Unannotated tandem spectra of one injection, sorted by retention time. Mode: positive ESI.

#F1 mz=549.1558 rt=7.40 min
M/Z  INTENSITY
123.969  0.38
131.089  0.35
137.116  0.36
148.126  0.44
159.073  0.45
171.121  0.38
189.106  0.35
189.126  0.99
190.068  0.52
190.121  0.56
200.119  0.37
207.074  0.36
216.143  0.44
217.121  0.51
226.126  0.37
234.151  0.35
235.173  0.39
258.151  1.00
276.158  0.35
326.079  0.38
377.186  0.58
419.213  0.39
437.202  0.43
489.322  0.64
490.321  0.62
491.328  0.35
546.372  0.60
547.394  0.44

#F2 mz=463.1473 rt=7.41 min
M/Z  INTENSITY
117.087  0.49
166.157  0.72
177.128  0.20
191.068  0.52
196.138  0.58
199.036  0.43
200.866  0.49
221.055  1.00
245.733  0.08
250.048  0.52
278.989  0.29
287.129  0.38
309.133  0.52
322.226  0.60
333.157  0.71
350.703  0.62
351.180  0.82
393.213  0.62
403.249  0.62
408.373  0.48
455.868  0.14
461.383  0.43

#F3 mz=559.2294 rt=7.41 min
M/Z  INTENSITY
108.980  0.53
184.892  1.00
221.144  0.40
231.209  0.50
279.075  0.43
289.085  0.44
301.213  0.95
301.254  0.49
314.683  0.39
318.170  0.49
330.050  0.47
332.170  0.44
335.763  0.45
355.978  0.51
357.200  0.43
364.387  0.45
389.198  0.44
396.052  0.41
426.237  0.40
429.089  0.54
473.362  0.51
475.313  0.43
498.246  0.49
517.342  0.59
528.232  0.51
543.133  0.39
556.875  0.41
557.436  0.69

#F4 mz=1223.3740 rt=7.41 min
M/Z  INTENSITY
222.953  0.05
236.166  0.05
240.956  0.13
241.963  0.05
242.959  0.11
251.081  0.04
283.991  0.04
333.071  0.04
346.819  0.05
409.147  0.12
410.148  0.09
411.144  0.08
412.137  0.04
435.998  0.05
478.268  0.04
574.379  0.04
577.334  1.00
578.336  0.26
579.326  0.55
580.343  0.23
581.339  0.08
585.343  0.05
644.478  0.04
709.373  0.19
709.475  0.04
710.392  0.10
711.383  0.16
712.370  0.10

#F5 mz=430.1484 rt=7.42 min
M/Z  INTENSITY
114.093  0.22
124.093  0.17
133.058  0.08
149.062  0.13
158.960  0.18
163.145  0.17
197.011  0.25
222.035  0.23
244.100  0.19
247.874  0.14
261.219  0.23
294.142  0.14
301.212  0.15
305.782  0.15
311.290  0.18
314.156  0.16
318.165  1.00
319.164  0.20
320.677  0.06
321.123  0.09
327.189  0.23
333.138  0.13
352.337  0.03
363.167  0.04
426.676  0.08
427.338  0.19
428.343  0.15

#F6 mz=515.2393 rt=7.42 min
M/Z  INTENSITY
104.999  0.24
115.021  0.32
121.061  0.14
133.104  0.15
143.016  0.93
147.115  0.18
157.099  0.12
161.030  0.16
174.127  0.17
175.110  0.41
176.113  0.13
202.121  1.00
203.121  0.17
220.132  0.52
230.114  0.33
248.127  0.87
266.136  0.56
267.140  0.19
288.114  0.11
317.168  0.18
322.204  0.11
344.182  0.45
345.181  0.14
400.242  0.26
404.203  0.57
405.203  0.12
456.304  0.66
457.309  0.20

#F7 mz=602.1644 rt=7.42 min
M/Z  INTENSITY
145.062  0.37
150.128  0.24
173.059  0.24
201.127  0.69
202.130  0.20
219.137  0.31
228.137  0.50
229.119  0.29
246.145  1.00
247.152  0.26
251.141  0.22
274.143  0.86
292.152  0.59
348.215  0.22
362.187  0.21
366.220  0.22
370.197  0.38
430.215  0.57
482.330  0.29
483.318  0.21
483.344  0.33
490.238  0.31
537.394  0.69
538.401  0.43
542.346  0.56
543.331  0.34
543.379  0.26
544.341  0.23

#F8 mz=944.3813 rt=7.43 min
M/Z  INTENSITY
180.090  0.03
301.205  0.03
315.113  0.03
317.233  0.03
318.163  0.08
319.157  0.03
349.198  0.03
401.795  0.03
406.167  0.03
429.963  0.03
430.290  1.00
430.356  0.03
430.908  0.03
431.293  0.27
431.368  0.03
432.297  0.07
432.343  0.03
433.362  0.03
435.268  0.05
436.280  0.03
509.328  0.03
535.345  0.03
537.389  0.43
538.395  0.21
539.391  0.08
540.367  0.03
883.495  0.03
941.634  0.03

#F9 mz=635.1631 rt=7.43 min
M/Z  INTENSITY
187.076  0.22
205.083  0.41
233.072  0.23
234.084  0.39
251.094  0.80
269.104  0.62
270.101  0.22
291.080  0.39
301.216  0.40
348.147  0.28
351.103  0.49
351.131  0.22
381.222  0.25
403.200  0.23
404.224  0.32
463.225  0.79
520.281  0.26
523.243  0.28
524.255  0.25
572.394  0.24
573.388  0.49
575.353  1.00
576.332  0.26
576.370  0.24
580.159  0.24
598.397  0.29
632.407  0.39
633.415  0.58

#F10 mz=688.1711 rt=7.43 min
M/Z  INTENSITY
116.075  0.45
158.116  0.42
163.107  0.45
171.078  0.86
219.112  0.51
228.167  0.42
232.145  0.45
249.151  0.66
254.148  0.59
255.161  0.71
264.145  0.58
272.057  0.57
272.154  0.80
273.152  0.70
276.166  0.49
282.146  0.65
300.157  0.75
417.252  0.44
436.273  0.44
503.675  0.42
508.338  0.58
537.381  0.54
569.357  0.58
628.379  0.77
629.402  1.00
630.392  0.62
685.444  0.46
686.446  0.49

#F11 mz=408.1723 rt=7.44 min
M/Z  INTENSITY
105.030  0.39
106.063  0.33
107.078  0.39
119.072  0.20
121.097  0.28
129.068  0.20
133.028  0.75
146.129  0.30
163.038  1.00
163.171  0.20
164.047  0.38
164.100  0.24
166.120  0.33
172.125  0.31
176.106  0.33
177.111  0.29
178.119  0.28
181.048  0.33
184.887  0.28
196.138  0.28
222.115  0.28
250.173  0.35
277.236  0.28
283.093  0.41
301.785  0.28
391.174  0.28
391.210  0.20
406.199  0.30

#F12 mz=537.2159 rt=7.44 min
M/Z  INTENSITY
111.042  0.46
120.001  0.50
164.071  0.46
175.051  0.46
179.831  0.43
184.884  0.46
187.115  0.41
230.091  0.42
230.900  0.44
262.111  0.52
265.807  0.42
325.004  0.45
327.755  0.48
339.845  0.60
344.247  0.52
348.422  0.42
365.211  0.43
369.204  0.97
370.211  0.43
371.201  1.00
382.134  0.56
412.744  0.43
444.143  0.42
468.050  0.41
486.880  0.40
496.310  0.41
506.157  0.42
526.311  0.52

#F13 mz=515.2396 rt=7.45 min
M/Z  INTENSITY
105.001  0.17
108.090  0.06
115.021  0.33
118.017  0.04
119.013  0.07
128.071  0.05
132.050  0.04
133.033  0.13
143.016  1.00
144.020  0.09
145.009  0.06
145.025  0.05
161.026  0.15
163.046  0.04
178.074  0.04
201.068  0.04
203.124  0.06
209.097  0.04
248.123  0.11
249.132  0.04
266.138  0.13
318.315  0.04
338.906  0.05
344.179  0.07
393.251  0.04
404.213  0.05
430.215  0.04
456.303  0.05

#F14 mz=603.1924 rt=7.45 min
M/Z  INTENSITY
114.937  0.21
170.086  0.22
205.137  0.23
207.102  0.26
219.940  0.20
223.143  0.22
228.136  0.33
246.188  0.21
247.170  0.19
273.119  0.25
279.210  0.27
301.194  0.34
306.202  0.21
325.211  0.54
348.218  0.19
361.205  0.28
362.189  0.28
370.197  0.22
387.255  0.22
389.210  0.23
409.269  0.49
430.225  0.25
491.264  0.38
492.263  0.30
521.388  0.20
537.390  1.00
538.388  0.56
543.375  0.27

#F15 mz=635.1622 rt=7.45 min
M/Z  INTENSITY
124.924  0.25
129.993  0.26
133.095  0.24
147.083  0.25
177.093  0.25
184.895  0.23
205.087  0.45
223.096  0.29
269.102  0.40
273.073  0.24
301.213  0.36
324.150  0.27
351.105  0.38
403.208  0.63
461.268  0.29
463.223  0.61
464.232  0.24
515.343  0.38
519.276  0.24
523.251  0.34
524.258  0.33
537.397  0.62
569.304  0.27
575.362  1.00
576.347  0.37
604.831  0.27
632.408  0.58
633.417  0.52

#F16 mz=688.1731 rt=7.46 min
M/Z  INTENSITY
152.198  0.42
154.127  0.50
180.069  0.40
206.106  0.39
208.034  0.40
216.143  0.42
226.955  0.42
227.147  0.68
251.137  0.41
255.127  0.40
256.162  0.43
273.135  0.42
300.165  0.55
319.154  0.39
356.188  0.39
390.183  0.43
397.212  0.46
457.295  0.42
495.317  0.71
516.280  0.39
538.389  0.62
569.392  0.43
607.432  0.62
621.384  0.50
628.390  0.48
629.415  1.00
685.119  0.44
686.418  0.48

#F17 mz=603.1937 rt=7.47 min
M/Z  INTENSITY
177.138  0.12
186.047  0.13
201.123  0.13
205.125  0.15
223.144  0.24
233.168  0.12
235.841  0.12
247.145  0.14
269.149  0.12
274.148  0.30
276.150  0.11
279.206  0.14
325.204  0.17
335.189  0.21
347.216  0.13
361.199  0.11
363.198  0.19
409.268  0.24
417.191  0.12
491.267  0.16
537.392  1.00
538.395  0.14
539.327  0.11
543.365  0.18
543.381  0.18
543.472  0.12
544.378  0.24
557.626  0.11

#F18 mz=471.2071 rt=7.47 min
M/Z  INTENSITY
116.051  0.69
172.114  0.41
173.119  0.56
178.941  0.21
191.103  0.50
209.080  0.41
212.070  0.07
230.985  0.34
242.871  0.47
255.977  0.51
260.991  1.00
269.873  0.76
301.002  0.63
306.120  0.76
328.105  0.59
348.300  0.50
370.268  0.59
386.215  0.15
391.864  0.32
396.353  0.25
406.320  0.29
423.001  0.53
463.236  0.53
468.891  0.62
469.242  0.57
469.361  0.78

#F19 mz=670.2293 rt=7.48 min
M/Z  INTENSITY
104.980  0.59
113.096  0.65
116.143  0.64
131.068  0.58
153.054  0.52
168.109  0.53
174.136  0.66
174.933  0.56
175.951  0.66
214.121  0.56
223.140  0.76
242.099  0.56
255.233  0.53
260.927  0.52
283.263  1.00
299.195  0.58
311.297  0.53
331.173  0.51
333.203  0.71
361.230  0.54
421.256  0.91
443.204  0.66
447.307  0.53
533.340  0.52
537.392  0.54
538.449  0.65
539.415  0.61
668.243  0.59

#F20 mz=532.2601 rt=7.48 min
M/Z  INTENSITY
97.033  0.26
105.004  0.25
107.966  0.20
110.906  0.19
115.022  0.51
119.064  0.21
121.028  0.24
133.028  0.18
143.016  1.00
144.022  0.22
157.009  0.18
165.055  0.20
190.870  0.25
205.136  0.17
215.115  0.20
251.813  0.26
281.822  0.28
329.216  0.27
343.259  0.18
369.197  0.20
369.231  0.25
385.171  0.33
443.250  0.28
488.388  0.17
489.242  0.22
529.393  0.29
530.359  0.21
530.416  0.26

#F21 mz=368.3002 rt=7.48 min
M/Z  INTENSITY
127.080  0.54
138.145  1.00
140.108  0.96
142.163  0.75
157.873  0.67
173.127  0.71
189.996  0.62
191.178  0.69
217.166  0.85
242.741  0.96
253.059  0.77
268.136  0.92
290.861  0.46
296.351  0.77
306.054  0.67
311.165  0.37
317.826  0.85
324.323  0.77
330.351  0.37

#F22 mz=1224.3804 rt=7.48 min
M/Z  INTENSITY
168.934  0.02
240.958  0.05
242.957  0.05
331.981  0.02
372.309  0.02
389.806  0.02
406.068  0.02
409.145  0.16
410.151  0.06
411.143  0.08
412.144  0.04
440.159  0.02
494.875  0.02
505.218  0.03
538.398  0.03
569.723  0.03
577.331  1.00
577.851  0.03
578.105  0.02
578.337  0.29
579.332  0.58
580.336  0.23
581.333  0.07
582.324  0.03
709.374  0.21
710.377  0.11
711.377  0.14
712.382  0.05

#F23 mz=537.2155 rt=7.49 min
M/Z  INTENSITY
135.999  0.20
147.122  0.21
155.068  0.20
159.941  0.21
161.101  0.22
173.085  0.21
189.084  0.19
200.959  0.22
202.120  0.20
208.011  0.20
211.227  0.21
235.994  0.29
258.992  0.23
260.937  0.25
277.866  0.23
291.143  0.26
312.132  0.21
313.198  0.24
322.677  0.24
369.203  1.00
371.201  0.27
400.986  0.23
404.397  0.22
432.928  0.21
466.197  0.24
522.930  0.21
534.257  0.22
535.327  0.25

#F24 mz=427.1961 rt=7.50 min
M/Z  INTENSITY
103.951  0.33
159.041  0.31
184.890  0.41
263.199  0.30
273.052  0.05
274.792  0.43
293.300  0.30
296.314  0.22
311.225  0.70
311.298  1.00
312.297  0.28
341.392  0.27
365.337  0.17
367.142  0.36
410.963  0.51
413.242  0.18
423.837  0.26

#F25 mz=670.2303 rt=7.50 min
M/Z  INTENSITY
102.131  0.44
232.124  0.29
241.914  0.33
266.249  0.33
283.259  0.55
298.273  0.44
311.291  0.36
312.287  0.29
328.224  0.36
332.910  0.30
337.213  0.30
352.226  0.30
379.215  0.34
389.241  0.33
421.260  0.62
423.267  0.31
430.302  0.32
432.262  0.37
459.722  0.34
505.341  0.36
537.387  1.00
545.348  0.34
603.379  0.50
610.356  0.30
617.314  0.36
661.039  0.39
663.539  0.34
667.574  0.30

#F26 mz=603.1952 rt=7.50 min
M/Z  INTENSITY
121.099  0.14
158.968  0.12
162.097  0.12
177.114  0.15
195.784  0.12
200.096  0.13
205.116  0.12
208.997  0.11
218.115  0.11
220.150  0.12
225.163  0.13
262.186  0.13
272.130  0.12
274.140  0.24
292.144  0.13
335.300  0.13
367.856  0.13
387.259  0.13
410.284  0.14
422.257  0.12
424.497  0.14
521.392  0.21
522.400  0.21
537.394  1.00
538.396  0.20
539.398  0.23
543.370  0.46
544.359  0.12

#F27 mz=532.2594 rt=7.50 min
M/Z  INTENSITY
104.999  0.28
115.023  0.66
118.836  0.34
124.988  0.28
133.033  0.29
143.017  0.88
145.025  0.35
146.028  0.34
149.069  0.36
149.123  0.36
161.022  0.30
162.940  0.26
162.970  0.21
219.118  0.29
219.168  0.30
242.846  0.25
245.203  0.34
275.116  0.29
289.149  0.27
302.229  0.33
324.922  0.23
377.952  0.22
496.342  0.45
529.376  1.00
529.397  0.72
529.779  0.42
530.321  0.30
530.386  0.51

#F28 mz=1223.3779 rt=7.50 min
M/Z  INTENSITY
143.021  0.03
227.958  0.04
240.957  0.16
242.960  0.08
243.952  0.03
409.147  0.34
410.144  0.04
411.145  0.09
412.141  0.04
432.903  0.03
537.404  0.17
540.386  0.03
577.122  0.03
577.333  1.00
578.335  0.29
578.391  0.06
579.332  0.56
580.335  0.19
581.340  0.07
582.337  0.06
611.325  0.03
693.353  0.03
709.381  0.20
710.387  0.18
711.145  0.03
711.370  0.19
712.389  0.06
750.402  0.03

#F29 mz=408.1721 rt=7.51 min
M/Z  INTENSITY
105.032  0.22
107.960  0.11
124.036  0.18
125.996  0.07
133.025  0.17
135.005  0.17
135.033  0.16
135.070  0.19
149.130  0.16
163.040  1.00
163.097  0.09
181.043  0.12
189.054  0.15
219.065  0.12
232.076  0.14
250.177  0.16
283.100  0.11
309.003  0.13
319.254  0.15
329.076  0.04
367.257  0.11
405.330  0.22
406.184  0.17

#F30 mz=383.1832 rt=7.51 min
M/Z  INTENSITY
101.940  1.00
112.049  0.70
123.076  0.80
145.099  0.71
146.828  0.68
163.034  0.59
176.107  0.62
185.012  0.68
189.086  0.62
268.994  0.66
310.138  0.91
323.339  1.00
324.323  0.68
334.849  0.71
342.110  0.43
359.268  0.41
378.068  0.84

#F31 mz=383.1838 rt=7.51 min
M/Z  INTENSITY
128.981  0.71
134.029  0.88
234.288  0.10
242.192  0.69
312.213  0.82
324.309  0.61
325.332  1.00
381.217  0.51

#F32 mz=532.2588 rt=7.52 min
M/Z  INTENSITY
105.001  0.28
115.023  0.40
133.084  0.22
135.079  0.23
138.865  0.20
143.013  0.86
144.020  0.22
159.001  0.23
171.072  0.30
175.112  0.21
216.039  0.22
217.084  0.35
235.167  0.22
263.144  0.19
267.111  0.20
296.931  0.28
336.307  0.21
344.285  0.28
423.216  0.27
429.209  0.26
446.479  0.20
471.278  0.23
473.393  0.36
477.685  0.21
529.097  0.21
529.369  1.00
529.415  0.36
530.370  0.88

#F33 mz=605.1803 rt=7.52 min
M/Z  INTENSITY
144.077  0.09
157.099  0.11
161.096  0.11
190.125  0.11
194.070  0.09
224.096  0.10
269.155  0.09
274.147  0.08
279.207  0.14
299.254  0.08
323.160  0.09
325.210  0.15
369.216  0.09
431.240  0.09
456.923  0.10
520.344  0.10
521.403  0.25
522.396  0.13
534.467  0.09
537.393  1.00
538.395  0.37
539.387  0.14
539.426  0.10
541.211  0.13
543.379  0.33
602.373  0.09
603.258  0.09
603.395  0.16

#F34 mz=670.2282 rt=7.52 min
M/Z  INTENSITY
122.012  0.39
123.012  0.39
201.001  0.26
205.955  0.39
225.905  0.31
226.165  0.29
243.123  0.42
256.201  0.38
284.264  0.56
290.152  0.34
311.294  0.32
312.150  0.27
326.179  0.29
335.950  0.32
339.292  0.39
364.383  0.29
422.498  0.30
478.316  0.35
537.368  0.66
537.400  1.00
558.346  0.33
561.525  0.26
606.684  0.29
611.370  0.39
612.394  0.25
643.417  0.26
663.529  0.26
668.588  0.27

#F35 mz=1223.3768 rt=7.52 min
M/Z  INTENSITY
218.041  0.02
222.948  0.02
240.959  0.10
241.959  0.04
242.955  0.05
317.035  0.03
385.121  0.02
409.145  0.18
410.147  0.06
411.146  0.12
412.141  0.03
436.876  0.03
476.394  0.03
479.396  0.03
520.262  0.03
537.399  0.04
538.386  0.03
577.334  1.00
578.339  0.27
579.332  0.54
580.332  0.20
581.329  0.10
709.379  0.23
710.384  0.15
711.381  0.20
712.382  0.06
715.462  0.03
757.134  0.03

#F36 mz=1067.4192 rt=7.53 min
M/Z  INTENSITY
317.872  0.14
321.206  0.18
343.127  0.20
421.141  0.15
424.731  0.15
464.210  0.15
508.880  0.16
537.372  0.37
537.403  0.22
537.444  0.14
538.396  0.14
539.402  0.21
543.380  0.17
549.983  0.14
550.301  0.16
551.408  0.49
552.184  0.17
553.367  1.00
554.281  0.15
554.377  0.71
555.286  0.15
555.361  0.46
556.359  0.14
558.368  0.22
576.327  0.15
631.393  0.15
709.358  0.14
838.568  0.14

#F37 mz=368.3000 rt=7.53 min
M/Z  INTENSITY
111.044  0.59
166.026  1.00
185.126  0.37
192.093  0.53
246.120  0.11
254.280  0.73
259.114  0.47
282.277  0.44
309.217  0.62
312.329  0.38
324.324  0.51
325.303  0.59
327.172  0.47
338.739  0.52

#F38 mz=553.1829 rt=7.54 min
M/Z  INTENSITY
107.050  0.41
111.122  0.32
130.955  0.39
133.102  0.32
134.068  0.32
153.054  0.39
153.089  0.43
160.072  0.39
161.063  0.34
165.071  0.34
183.839  0.34
190.117  0.32
219.160  0.38
234.081  0.37
262.151  0.33
276.162  1.00
281.044  0.33
304.158  0.39
307.787  0.33
321.135  0.38
322.162  0.43
323.176  0.36
332.217  0.33
341.205  0.32
434.292  0.46
481.814  0.33
550.617  0.89
551.330  0.35

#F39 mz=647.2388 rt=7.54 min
M/Z  INTENSITY
121.016  0.25
133.096  0.24
147.014  0.25
147.059  0.22
147.117  0.99
159.104  0.26
189.163  0.32
204.103  0.23
226.959  0.22
235.051  0.52
240.995  0.24
255.141  0.25
291.113  1.00
316.759  0.26
329.163  0.32
347.176  0.97
348.181  0.39
360.140  0.22
385.234  0.23
392.326  0.27
403.234  0.30
441.294  0.78
472.263  0.25
473.254  0.22
538.404  0.24
584.408  0.23
644.414  0.76
645.430  0.40

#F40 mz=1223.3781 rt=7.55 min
M/Z  INTENSITY
226.953  0.03
240.959  0.10
242.957  0.11
311.040  0.03
353.703  0.03
409.145  0.18
410.152  0.10
411.145  0.10
412.143  0.04
518.670  0.03
537.394  0.08
539.403  0.03
577.335  1.00
578.336  0.48
578.489  0.03
579.092  0.03
579.330  0.48
579.417  0.03
580.336  0.33
581.338  0.09
693.368  0.03
708.484  0.03
709.375  0.21
710.381  0.14
711.387  0.18
711.470  0.03
712.383  0.05
713.374  0.04

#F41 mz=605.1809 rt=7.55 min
M/Z  INTENSITY
177.135  0.18
201.120  0.12
205.137  0.12
223.144  0.17
224.145  0.16
250.136  0.17
269.143  0.22
270.147  0.12
306.221  0.12
313.191  0.12
345.202  0.14
409.282  0.16
431.239  0.12
437.346  0.11
445.366  0.14
447.287  0.12
521.394  0.14
522.393  0.11
535.313  0.13
537.394  1.00
538.393  0.29
539.403  0.36
543.365  0.27
544.390  0.15
547.768  0.12
603.388  0.34
603.418  0.17
603.435  0.17

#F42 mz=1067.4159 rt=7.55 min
M/Z  INTENSITY
128.951  0.08
130.163  0.10
165.066  0.11
184.893  0.07
214.964  0.09
313.089  0.07
313.175  0.08
319.062  0.08
385.172  0.07
501.161  0.08
537.397  0.09
538.384  0.08
549.320  0.08
551.352  0.09
551.394  0.11
552.362  0.07
552.396  0.08
553.364  1.00
554.254  0.08
554.364  0.38
555.279  0.07
555.366  0.23
556.312  0.07
556.368  0.07
556.458  0.07
557.279  0.08
558.385  0.12
592.794  0.08

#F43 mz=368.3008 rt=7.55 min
M/Z  INTENSITY
105.068  0.58
108.016  1.00
111.076  0.91
193.101  0.87
204.906  0.69
238.118  0.69
252.784  0.18
253.275  0.29
275.060  0.89
309.273  0.71
310.320  0.40
311.299  0.80
318.135  0.80
339.127  0.80
352.174  0.51
366.289  0.96

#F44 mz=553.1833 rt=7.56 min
M/Z  INTENSITY
109.065  0.37
133.061  0.32
137.099  0.36
140.075  0.39
147.120  0.29
159.119  0.29
161.132  0.35
174.105  0.34
176.107  0.30
178.048  0.29
187.037  0.29
188.094  0.29
209.121  0.28
220.095  0.33
220.139  0.29
232.167  0.34
234.173  0.34
243.203  0.30
262.138  0.32
276.164  0.52
277.153  0.30
322.164  1.00
323.160  0.38
327.126  0.34
378.226  0.29
550.638  0.66
551.413  0.30
551.633  0.40

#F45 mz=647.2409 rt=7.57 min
M/Z  INTENSITY
121.015  0.18
122.014  0.18
123.014  0.17
126.099  0.20
139.005  0.29
147.117  0.53
173.102  0.18
190.170  0.18
211.103  0.18
215.077  0.17
235.053  0.71
291.112  1.00
292.116  0.28
329.159  0.17
335.282  0.17
347.175  0.72
403.240  0.21
423.200  0.25
441.287  0.77
443.289  0.21
456.332  0.17
533.281  0.19
537.395  0.22
539.513  0.17
584.391  0.17
591.391  0.36
616.711  0.18
644.410  0.43

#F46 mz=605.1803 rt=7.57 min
M/Z  INTENSITY
151.037  0.11
222.071  0.10
223.010  0.08
223.152  0.10
239.091  0.09
251.154  0.12
283.137  0.08
285.197  0.08
311.187  0.08
325.896  0.08
335.271  0.08
383.179  0.09
389.838  0.10
409.262  0.11
417.327  0.09
431.265  0.08
437.246  0.08
437.344  0.22
490.278  0.08
521.400  0.09
522.417  0.08
537.390  1.00
538.398  0.36
539.390  0.11
543.379  0.19
544.383  0.15
603.389  0.11
603.406  0.16

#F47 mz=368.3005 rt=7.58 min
M/Z  INTENSITY
111.001  1.00
227.875  0.25
252.035  0.08
272.121  0.70
285.012  0.39
307.187  0.58
313.939  0.25
323.146  0.48
356.291  0.45

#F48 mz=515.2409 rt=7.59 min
M/Z  INTENSITY
99.045  0.03
99.988  0.02
105.000  0.14
106.001  0.03
115.020  0.35
116.025  0.07
117.119  0.02
119.017  0.04
124.891  0.02
133.032  0.16
134.035  0.03
143.015  1.00
144.018  0.08
145.014  0.08
161.027  0.08
162.029  0.04
167.072  0.03
182.938  0.02
213.079  0.02

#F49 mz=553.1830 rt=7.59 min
M/Z  INTENSITY
133.090  0.25
143.049  0.25
165.094  0.25
171.111  0.32
174.126  0.25
188.146  0.28
203.109  0.27
206.087  0.36
217.142  0.24
247.092  0.24
258.147  0.28
263.144  0.28
269.105  0.24
276.159  1.00
277.175  0.28
296.338  0.28
298.339  0.27
322.160  0.43
324.334  0.28
377.214  0.27
396.385  0.27
433.247  0.28
465.256  0.25
541.572  0.27
550.630  0.76
551.337  0.30
551.369  0.40
551.664  0.25

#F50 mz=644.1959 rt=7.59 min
M/Z  INTENSITY
116.896  0.19
121.013  0.28
123.015  0.20
133.100  0.30
137.009  0.20
138.007  0.17
146.194  0.19
147.116  0.69
155.011  0.17
190.166  0.17
235.048  0.57
273.008  0.17
282.992  0.19
291.115  1.00
321.145  0.21
347.179  0.38
360.137  0.69
391.310  0.34
403.257  0.24
420.158  0.17
429.283  0.18
441.289  0.36
443.247  0.17
472.262  0.65
532.294  0.20
537.408  0.32
584.394  0.61
585.390  0.32

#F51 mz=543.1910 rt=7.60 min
M/Z  INTENSITY
135.052  0.21
162.929  0.23
164.938  0.23
180.947  0.44
181.083  0.25
182.944  0.22
193.079  0.22
209.121  0.24
219.092  0.26
221.979  0.21
222.968  0.21
229.243  0.24
234.965  0.27
237.127  0.23
238.936  0.22
245.212  0.22
273.064  0.23
284.817  0.24
306.978  0.24
329.109  0.31
330.132  0.26
500.270  0.22
516.366  0.33
516.374  0.74
517.361  0.32
540.398  1.00
541.396  0.23
541.457  0.28

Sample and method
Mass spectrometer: maXis
Run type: standard
Material: natural product library compound MLS001049111
Method: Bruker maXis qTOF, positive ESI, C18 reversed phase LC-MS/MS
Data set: NIH Natural Products Library
